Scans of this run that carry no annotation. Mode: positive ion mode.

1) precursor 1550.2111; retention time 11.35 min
184.0737 -> I=999
788.6185 -> I=48
762.6010 -> I=44
125.0002 -> I=26

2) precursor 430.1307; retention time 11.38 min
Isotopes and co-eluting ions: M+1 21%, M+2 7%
97.0112 -> I=999
430.1322 -> I=56

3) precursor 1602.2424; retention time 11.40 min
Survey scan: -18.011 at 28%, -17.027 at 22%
184.0736 -> I=999
788.6180 -> I=44
814.6337 -> I=37
125.0004 -> I=32
198.0890 -> I=20

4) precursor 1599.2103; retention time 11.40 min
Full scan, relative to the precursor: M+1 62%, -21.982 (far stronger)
146.9820 -> I=999
184.0737 -> I=699
811.6027 -> I=636
627.5328 -> I=630
810.5992 -> I=629
751.5257 -> I=518
752.5295 -> I=415
628.5365 -> I=355
605.5517 -> I=256
606.5533 -> I=167
198.0893 -> I=123
467.2540 -> I=44
185.0765 -> I=42
506.3616 -> I=39
504.3451 -> I=37
711.4838 -> I=30
265.2533 -> I=26
124.9999 -> I=26
601.5197 -> I=22
795.6290 -> I=22
711.6279 -> I=21

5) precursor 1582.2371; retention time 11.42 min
794.6260 -> I=999
605.5515 -> I=774
184.0737 -> I=464
611.5596 -> I=431
735.5526 -> I=266
198.0895 -> I=143
451.2802 -> I=139
504.3457 -> I=69
185.0772 -> I=67
510.3550 -> I=65
453.2958 -> I=51
506.3607 -> I=51
131.0083 -> I=49
793.6253 -> I=49
1582.2407 -> I=47
606.5547 -> I=40
265.2538 -> I=34
186.0779 -> I=33
109.1015 -> I=31
802.6354 -> I=30
125.0001 -> I=25
146.9819 -> I=21
267.2689 -> I=20
610.5551 -> I=20

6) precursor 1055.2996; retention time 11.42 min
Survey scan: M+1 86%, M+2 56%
299.0623 -> I=999
239.0954 -> I=708
73.0475 -> I=631
355.0703 -> I=604
359.0289 -> I=535
167.0558 -> I=448
300.0629 -> I=435
225.0429 -> I=421
149.0452 -> I=394
356.0695 -> I=351
91.0580 -> I=322
285.0101 -> I=311
360.0290 -> I=302
221.0846 -> I=241
240.0959 -> I=182
344.9760 -> I=161
415.0359 -> I=142
226.0438 -> I=139
281.0516 -> I=123
429.0878 -> I=84
416.0373 -> I=81
286.0099 -> I=80
341.0177 -> I=76
418.9955 -> I=71
222.0857 -> I=70
184.0735 -> I=67
168.0560 -> I=67
400.9839 -> I=65

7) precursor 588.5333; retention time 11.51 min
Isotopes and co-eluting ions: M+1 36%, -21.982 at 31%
588.5336 -> I=999
215.1194 -> I=74
60.8938 -> I=14
264.2697 -> I=10
215.1449 -> I=10
57.0705 -> I=7
536.6355 -> I=6
57.9725 -> I=6
557.1166 -> I=5
78.9931 -> I=5
440.7331 -> I=5

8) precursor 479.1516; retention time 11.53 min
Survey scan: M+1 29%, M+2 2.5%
97.0112 -> I=999
479.1521 -> I=84

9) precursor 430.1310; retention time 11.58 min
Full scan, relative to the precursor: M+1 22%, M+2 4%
97.0112 -> I=999
430.1320 -> I=57
215.0237 -> I=26

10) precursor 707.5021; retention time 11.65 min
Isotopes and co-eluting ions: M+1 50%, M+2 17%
301.6820 -> I=999
184.0743 -> I=961
60.9301 -> I=942
83.0861 -> I=589
71.0862 -> I=582
701.7786 -> I=563
109.1013 -> I=510
57.0706 -> I=508
553.2977 -> I=480
123.1174 -> I=420

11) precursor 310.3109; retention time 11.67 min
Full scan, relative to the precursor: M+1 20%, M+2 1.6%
310.3101 -> I=999

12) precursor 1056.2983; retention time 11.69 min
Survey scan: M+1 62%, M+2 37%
299.0619 -> I=999
73.0475 -> I=760
239.0953 -> I=753
355.0701 -> I=657
359.0294 -> I=529
225.0432 -> I=495
149.0452 -> I=437
167.0558 -> I=426
91.0579 -> I=354
357.0679 -> I=323
356.0709 -> I=322
300.0634 -> I=284
285.0102 -> I=279
221.0849 -> I=276
301.0598 -> I=226
360.0280 -> I=201
281.0514 -> I=189
361.0255 -> I=183
240.0966 -> I=176
415.0375 -> I=174
341.0163 -> I=127
241.0927 -> I=126
344.9781 -> I=124
226.0435 -> I=105
286.0104 -> I=100
417.0345 -> I=87
429.0885 -> I=87
703.7675 -> I=73

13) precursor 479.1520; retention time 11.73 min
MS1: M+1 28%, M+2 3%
97.0112 -> I=999
479.1522 -> I=74

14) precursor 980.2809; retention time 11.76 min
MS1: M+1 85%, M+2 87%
299.0620 -> I=999
359.0291 -> I=773
239.0952 -> I=594
355.0704 -> I=519
73.0475 -> I=417
167.0560 -> I=402
225.0431 -> I=375
91.0580 -> I=332
149.0451 -> I=265
285.0096 -> I=244
415.0377 -> I=236
221.0850 -> I=213
429.0885 -> I=186
344.9766 -> I=125
281.0515 -> I=119
341.0192 -> I=83
227.0227 -> I=71
418.9968 -> I=66
400.9846 -> I=57
109.1018 -> I=54
123.1175 -> I=46
83.0863 -> I=45
239.0676 -> I=37
703.1085 -> I=37
503.1104 -> I=36
295.1042 -> I=35
95.0863 -> I=34
301.6859 -> I=33

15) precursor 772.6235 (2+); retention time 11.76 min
184.0736 -> I=999
86.0970 -> I=55
631.5659 -> I=27

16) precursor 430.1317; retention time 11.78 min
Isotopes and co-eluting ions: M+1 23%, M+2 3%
97.0112 -> I=999
430.1318 -> I=66

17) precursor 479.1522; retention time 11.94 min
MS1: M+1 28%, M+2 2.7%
97.0112 -> I=999
479.1523 -> I=69
215.1026 -> I=31

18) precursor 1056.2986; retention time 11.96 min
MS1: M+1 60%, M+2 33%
299.0620 -> I=999
355.0708 -> I=829
73.0475 -> I=749
239.0954 -> I=702
359.0292 -> I=562
225.0432 -> I=502
167.0559 -> I=454
149.0453 -> I=384
300.0629 -> I=369
91.0580 -> I=359
285.0096 -> I=314
221.0846 -> I=310
357.0679 -> I=293
356.0701 -> I=289
301.0601 -> I=235
361.0269 -> I=207
360.0309 -> I=188
240.0959 -> I=183
281.0513 -> I=175
415.0369 -> I=155
241.0930 -> I=136
344.9774 -> I=122
226.0443 -> I=111
429.0895 -> I=102
286.0103 -> I=100
341.0183 -> I=94
287.0075 -> I=87
430.0898 -> I=86

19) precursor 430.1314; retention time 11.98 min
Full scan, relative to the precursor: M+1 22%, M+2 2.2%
97.0112 -> I=999
430.1318 -> I=58

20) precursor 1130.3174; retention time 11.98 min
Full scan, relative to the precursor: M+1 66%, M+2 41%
299.0624 -> I=999
239.0955 -> I=964
359.0294 -> I=803
355.0703 -> I=725
167.0557 -> I=562
225.0432 -> I=553
149.0453 -> I=433
91.0580 -> I=386
285.0095 -> I=357
300.0638 -> I=337
356.0702 -> I=321
221.0847 -> I=310
360.0300 -> I=303
357.0685 -> I=244
361.0272 -> I=238
301.0618 -> I=221
240.0964 -> I=188
429.0898 -> I=173
241.0930 -> I=162
344.9756 -> I=152
281.0522 -> I=136
226.0441 -> I=130
415.0363 -> I=121
431.0884 -> I=119
430.0903 -> I=113
418.9969 -> I=107
286.0104 -> I=95
417.0337 -> I=90

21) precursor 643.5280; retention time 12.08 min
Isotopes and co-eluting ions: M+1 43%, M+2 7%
643.5217 -> I=999
60.9351 -> I=30
341.3044 -> I=30
69.0704 -> I=26
359.2553 -> I=24
337.2723 -> I=23
109.1011 -> I=19
329.0846 -> I=17
123.1169 -> I=17
95.0862 -> I=16
500.3402 -> I=15
62.9684 -> I=14
321.1257 -> I=14
311.7553 -> I=13

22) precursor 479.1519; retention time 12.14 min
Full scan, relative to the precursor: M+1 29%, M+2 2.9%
97.0112 -> I=999
479.1517 -> I=82

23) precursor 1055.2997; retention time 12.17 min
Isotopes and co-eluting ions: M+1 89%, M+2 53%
299.0622 -> I=999
355.0703 -> I=795
239.0955 -> I=734
73.0475 -> I=680
359.0290 -> I=545
225.0431 -> I=470
356.0714 -> I=426
149.0453 -> I=408
167.0558 -> I=392
91.0580 -> I=340
300.0628 -> I=336
285.0097 -> I=336
360.0293 -> I=293
221.0843 -> I=275
88.1128 -> I=228
415.0393 -> I=208
240.0962 -> I=208
344.9771 -> I=168
281.0521 -> I=134
226.0439 -> I=113
429.0884 -> I=103
286.0115 -> I=90
418.9962 -> I=89
416.0367 -> I=89
430.0897 -> I=86
341.0161 -> I=75
168.0564 -> I=75
222.0851 -> I=70

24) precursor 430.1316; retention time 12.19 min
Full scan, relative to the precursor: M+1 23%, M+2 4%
97.0112 -> I=999
430.1325 -> I=59

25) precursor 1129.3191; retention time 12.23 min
299.0623 -> I=999
239.0956 -> I=916
359.0291 -> I=836
355.0704 -> I=753
225.0432 -> I=625
167.0558 -> I=583
285.0101 -> I=392
91.0580 -> I=386
356.0713 -> I=372
149.0453 -> I=371
360.0295 -> I=345
300.0638 -> I=332
221.0847 -> I=262
240.0961 -> I=208
429.0921 -> I=200
415.0360 -> I=145
430.0895 -> I=141
344.9774 -> I=138
281.0511 -> I=137
341.0175 -> I=120
286.0119 -> I=118
226.0440 -> I=118
418.9950 -> I=108
222.0850 -> I=96
416.0379 -> I=89
419.9975 -> I=70
227.0217 -> I=62
282.0522 -> I=59

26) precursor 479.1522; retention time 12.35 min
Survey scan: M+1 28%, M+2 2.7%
97.0112 -> I=999
479.1518 -> I=65

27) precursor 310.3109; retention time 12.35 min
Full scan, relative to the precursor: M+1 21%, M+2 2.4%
310.3102 -> I=999

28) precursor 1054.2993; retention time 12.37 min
299.0621 -> I=999
355.0705 -> I=905
239.0954 -> I=752
359.0288 -> I=645
73.0475 -> I=572
225.0432 -> I=471
285.0101 -> I=379
167.0559 -> I=373
221.0849 -> I=341
149.0452 -> I=334
91.0580 -> I=236
415.0361 -> I=227
344.9774 -> I=180
281.0513 -> I=172
429.0882 -> I=140
418.9958 -> I=126
341.0183 -> I=103
400.9851 -> I=67
227.0225 -> I=66
702.0241 -> I=50
88.1127 -> I=43
295.1042 -> I=41
324.9870 -> I=39
267.0005 -> I=36
268.9794 -> I=34
373.0795 -> I=31
109.1015 -> I=31
524.2972 -> I=29

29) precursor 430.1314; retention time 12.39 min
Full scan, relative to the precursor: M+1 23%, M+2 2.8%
97.0112 -> I=999
430.1313 -> I=66

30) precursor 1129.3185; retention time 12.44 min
299.0620 -> I=999
239.0952 -> I=903
359.0292 -> I=872
355.0706 -> I=744
225.0431 -> I=631
167.0558 -> I=499
285.0105 -> I=411
149.0451 -> I=385
360.0293 -> I=372
356.0708 -> I=364
300.0623 -> I=336
91.0580 -> I=334
221.0847 -> I=323
240.0964 -> I=225
429.0900 -> I=221
344.9773 -> I=153
226.0431 -> I=145
430.0938 -> I=140
341.0173 -> I=130
415.0389 -> I=129
418.9954 -> I=121
281.0513 -> I=116
416.0372 -> I=112
286.0105 -> I=102
400.9861 -> I=79
419.9938 -> I=67
282.0532 -> I=67
295.1042 -> I=65

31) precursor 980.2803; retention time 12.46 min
299.0620 -> I=999
359.0292 -> I=701
239.0952 -> I=534
355.0708 -> I=516
73.0475 -> I=412
225.0431 -> I=408
167.0557 -> I=368
149.0451 -> I=286
91.0581 -> I=274
415.0368 -> I=237
221.0850 -> I=232
285.0110 -> I=211
429.0890 -> I=198
281.0521 -> I=155
344.9772 -> I=129
341.0179 -> I=128
418.9953 -> I=70
109.1013 -> I=58
400.9834 -> I=56
227.0223 -> I=54
69.0705 -> I=49
95.0859 -> I=45
503.1057 -> I=44
283.2635 -> I=43
702.5763 -> I=43
111.1172 -> I=39
71.0862 -> I=38
295.1046 -> I=38

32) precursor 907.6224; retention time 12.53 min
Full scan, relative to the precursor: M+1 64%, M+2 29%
184.0737 -> I=999
359.0282 -> I=146
355.0709 -> I=144
73.0476 -> I=143
239.0954 -> I=121
299.0620 -> I=111
91.0581 -> I=100
185.0768 -> I=97
360.0295 -> I=85
225.0432 -> I=71
167.0561 -> I=65
149.0454 -> I=65
216.8471 -> I=64
356.0715 -> I=58
86.0969 -> I=53
285.0098 -> I=49
109.1018 -> I=47
125.0002 -> I=46
95.0862 -> I=45
430.0888 -> I=44
216.8205 -> I=42
69.0704 -> I=41
221.0851 -> I=40
429.0865 -> I=39
240.0956 -> I=38
123.1170 -> I=36
81.0705 -> I=32
300.0612 -> I=32

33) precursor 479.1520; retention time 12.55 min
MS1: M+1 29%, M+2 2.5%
97.0112 -> I=999
479.1521 -> I=73

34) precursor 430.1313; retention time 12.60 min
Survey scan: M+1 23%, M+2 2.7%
97.0112 -> I=999
430.1310 -> I=64

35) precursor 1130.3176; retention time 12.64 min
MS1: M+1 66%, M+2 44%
299.0620 -> I=999
239.0952 -> I=970
355.0705 -> I=806
359.0291 -> I=745
167.0558 -> I=550
225.0430 -> I=540
91.0580 -> I=442
149.0452 -> I=404
300.0629 -> I=361
285.0098 -> I=360
221.0850 -> I=354
360.0278 -> I=332
356.0716 -> I=319
357.0683 -> I=276
361.0262 -> I=251
301.0600 -> I=214
240.0966 -> I=204
429.0889 -> I=202
281.0512 -> I=199
226.0436 -> I=137
286.0108 -> I=131
415.0368 -> I=125
241.0928 -> I=123
344.9778 -> I=115
341.0190 -> I=110
430.0898 -> I=95
431.0858 -> I=92
418.9949 -> I=87

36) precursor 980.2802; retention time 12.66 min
299.0622 -> I=999
359.0290 -> I=790
239.0952 -> I=535
355.0708 -> I=470
167.0556 -> I=424
73.0475 -> I=398
225.0434 -> I=376
91.0580 -> I=331
149.0450 -> I=243
285.0101 -> I=240
415.0374 -> I=205
344.9771 -> I=197
429.0910 -> I=194
221.0853 -> I=183
281.0525 -> I=118
341.0182 -> I=96
418.9960 -> I=88
109.1017 -> I=61
400.9814 -> I=54
95.0860 -> I=49
503.1064 -> I=43
227.0224 -> I=42
69.0703 -> I=41
295.1042 -> I=36
123.1169 -> I=35
85.1015 -> I=32
71.0861 -> I=32
268.9769 -> I=32

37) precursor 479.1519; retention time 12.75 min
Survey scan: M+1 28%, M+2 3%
97.0112 -> I=999
479.1526 -> I=82

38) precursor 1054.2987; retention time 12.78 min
299.0621 -> I=999
355.0704 -> I=912
239.0951 -> I=703
359.0289 -> I=647
73.0475 -> I=534
225.0430 -> I=454
167.0556 -> I=368
285.0100 -> I=359
149.0451 -> I=356
221.0850 -> I=310
91.0581 -> I=243
415.0368 -> I=230
281.0518 -> I=209
429.0893 -> I=168
344.9767 -> I=159
341.0182 -> I=110
418.9958 -> I=83
301.6801 -> I=62
400.9850 -> I=60
227.0227 -> I=58
267.0002 -> I=44
324.9875 -> I=42
239.0673 -> I=40
295.1043 -> I=36
268.9792 -> I=33
283.0298 -> I=32
373.0834 -> I=31
701.9000 -> I=30

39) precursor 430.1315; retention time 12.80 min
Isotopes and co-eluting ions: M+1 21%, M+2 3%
97.0112 -> I=999
430.1317 -> I=56
215.0603 -> I=23

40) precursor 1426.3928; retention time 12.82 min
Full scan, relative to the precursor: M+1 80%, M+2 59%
239.0953 -> I=999
299.0623 -> I=991
359.0291 -> I=668
225.0432 -> I=644
167.0557 -> I=553
355.0710 -> I=497
285.0099 -> I=361
149.0453 -> I=336
221.0847 -> I=318
300.0628 -> I=246
360.0288 -> I=216
240.0965 -> I=195
356.0702 -> I=195
301.0589 -> I=156
415.0376 -> I=148
344.9752 -> I=143
429.0894 -> I=142
226.0428 -> I=138
281.0510 -> I=130
361.0274 -> I=120
418.9951 -> I=101
357.0684 -> I=100
241.0941 -> I=79
227.0215 -> I=76
416.0360 -> I=75
286.0099 -> I=59
169.0516 -> I=56
431.0876 -> I=53

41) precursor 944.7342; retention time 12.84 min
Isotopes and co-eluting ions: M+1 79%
74.0608 -> I=999

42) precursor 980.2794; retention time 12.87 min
299.0623 -> I=999
359.0291 -> I=715
239.0954 -> I=591
355.0699 -> I=476
225.0435 -> I=434
73.0475 -> I=416
167.0558 -> I=343
91.0580 -> I=274
285.0101 -> I=254
149.0450 -> I=249
221.0851 -> I=228
429.0889 -> I=205
415.0377 -> I=174
281.0512 -> I=159
341.0190 -> I=135
344.9766 -> I=133
418.9954 -> I=66
109.1017 -> I=60
123.1173 -> I=45
503.1070 -> I=43
702.9263 -> I=42
95.0860 -> I=37
295.1046 -> I=36
400.9844 -> I=36
83.0861 -> I=35
97.1018 -> I=31
69.0707 -> I=30
268.9799 -> I=24

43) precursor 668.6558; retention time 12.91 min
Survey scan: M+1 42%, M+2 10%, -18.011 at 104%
650.6455 -> I=999
668.6518 -> I=977
60.0451 -> I=517
105.0705 -> I=493
387.3460 -> I=492
386.3423 -> I=377
284.2948 -> I=284
385.3301 -> I=264
266.2853 -> I=247
384.3279 -> I=207
296.2952 -> I=148
314.3069 -> I=130
95.0861 -> I=126
632.6359 -> I=125
81.0705 -> I=116
278.2849 -> I=113
300.2895 -> I=104
282.2801 -> I=101
109.1016 -> I=89
67.0548 -> I=80
106.0739 -> I=78
311.2946 -> I=77
71.0863 -> I=77
83.0863 -> I=76
60.9341 -> I=72
117.0701 -> I=71
131.0861 -> I=70
97.1019 -> I=70

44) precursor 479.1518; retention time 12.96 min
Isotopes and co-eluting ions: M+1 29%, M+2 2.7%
97.0112 -> I=999
479.1520 -> I=82

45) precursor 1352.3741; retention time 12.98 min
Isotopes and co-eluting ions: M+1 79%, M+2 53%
299.0622 -> I=999
239.0952 -> I=985
225.0434 -> I=720
359.0294 -> I=701
167.0558 -> I=628
355.0702 -> I=625
285.0101 -> I=358
221.0846 -> I=327
300.0637 -> I=307
149.0450 -> I=282
360.0302 -> I=229
240.0958 -> I=218
356.0703 -> I=207
361.0271 -> I=167
301.0594 -> I=158
415.0361 -> I=141
429.0919 -> I=140
357.0691 -> I=139
344.9762 -> I=134
226.0435 -> I=120
281.0530 -> I=117
241.0927 -> I=103
168.0568 -> I=96
341.0199 -> I=93
222.0852 -> I=84
430.0886 -> I=77
227.0215 -> I=76
416.0365 -> I=75

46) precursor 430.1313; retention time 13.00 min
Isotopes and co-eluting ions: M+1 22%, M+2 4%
97.0112 -> I=999
430.1316 -> I=65
215.1159 -> I=34

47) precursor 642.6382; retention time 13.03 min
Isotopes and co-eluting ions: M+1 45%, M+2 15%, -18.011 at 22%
642.6384 -> I=999
624.6273 -> I=47
594.6177 -> I=46

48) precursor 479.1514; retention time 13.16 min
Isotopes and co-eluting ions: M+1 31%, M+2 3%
97.0112 -> I=999
479.1525 -> I=78

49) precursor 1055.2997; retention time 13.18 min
299.0622 -> I=999
355.0707 -> I=768
239.0951 -> I=713
73.0475 -> I=580
359.0287 -> I=541
225.0433 -> I=507
167.0559 -> I=403
300.0625 -> I=364
149.0450 -> I=358
356.0722 -> I=348
91.0580 -> I=331
285.0105 -> I=298
360.0289 -> I=271
221.0850 -> I=270
240.0953 -> I=175
281.0526 -> I=144
415.0356 -> I=139
429.0894 -> I=119
344.9754 -> I=113
286.0103 -> I=107
416.0376 -> I=104
226.0431 -> I=100
345.9771 -> I=87
418.9964 -> I=85
430.0895 -> I=82
341.0200 -> I=74
282.0522 -> I=70
222.0855 -> I=70

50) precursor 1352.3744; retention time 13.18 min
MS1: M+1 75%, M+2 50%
299.0621 -> I=999
239.0953 -> I=925
359.0291 -> I=694
355.0703 -> I=682
167.0557 -> I=607
225.0431 -> I=592
285.0099 -> I=318
221.0852 -> I=296
300.0635 -> I=289
149.0451 -> I=278
360.0299 -> I=235
356.0699 -> I=229
240.0965 -> I=203
301.0592 -> I=169
357.0686 -> I=161
415.0382 -> I=151
429.0897 -> I=151
361.0287 -> I=150
344.9758 -> I=144
226.0434 -> I=136
281.0505 -> I=119
341.0192 -> I=107
418.9959 -> I=88
241.0930 -> I=87
430.0902 -> I=76
227.0418 -> I=73
227.0213 -> I=73
286.0108 -> I=68

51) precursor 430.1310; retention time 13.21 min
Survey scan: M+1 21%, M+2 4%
97.0112 -> I=999
430.1314 -> I=67

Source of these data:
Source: Danio rerio
Mass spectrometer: Thermo Q Exactive HF-X Orbitrap
Sample: material: muscle; genotype: tango2 mutant; method: reversed phase C18, positive/negative switching, lipidomics; time: 4 weeks; chromatography: Reversed phase; ACQUITY UPLC BEH C18 (100 x 2.1mm,1.7um)
Dataset: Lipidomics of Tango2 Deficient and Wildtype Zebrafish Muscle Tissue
